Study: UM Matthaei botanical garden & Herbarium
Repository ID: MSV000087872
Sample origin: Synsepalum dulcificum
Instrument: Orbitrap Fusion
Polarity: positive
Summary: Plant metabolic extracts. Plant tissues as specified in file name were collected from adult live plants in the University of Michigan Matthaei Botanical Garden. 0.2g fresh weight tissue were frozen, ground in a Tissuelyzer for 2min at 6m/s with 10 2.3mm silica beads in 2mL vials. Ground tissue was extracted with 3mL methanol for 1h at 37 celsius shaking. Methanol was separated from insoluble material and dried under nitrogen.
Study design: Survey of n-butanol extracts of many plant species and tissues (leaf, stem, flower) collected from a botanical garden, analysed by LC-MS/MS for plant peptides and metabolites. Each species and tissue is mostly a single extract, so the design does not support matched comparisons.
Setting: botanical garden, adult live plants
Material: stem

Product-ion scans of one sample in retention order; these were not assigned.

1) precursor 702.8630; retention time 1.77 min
430.913;5  362.926;16  294.938;6  226.951;100  158.964;17  90.977;10

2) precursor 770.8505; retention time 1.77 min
430.913;11  362.926;23  294.938;5  226.951;100  158.964;16  90.977;12

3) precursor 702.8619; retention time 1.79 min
430.914;5  362.926;14  294.938;6  226.951;100  158.964;17  90.977;9

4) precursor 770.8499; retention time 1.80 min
705.825;5  527.661;5  430.912;27  362.925;42  294.939;12  267.997;4  226.951;100  158.964;13  124.126;4

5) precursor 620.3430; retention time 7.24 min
620.343;100  585.307;6  557.080;5  555.296;6  497.288;11  485.284;7  481.298;9  480.337;5  453.301;5  451.282;12  435.290;9  425.269;4  417.279;7  405.280;8  394.660;4  286.178;4  247.132;3  231.138;7  221.154;5  217.158;4  201.128;6  189.164;4  187.148;7  177.164;10  175.148;8  163.148;4  52.941;3
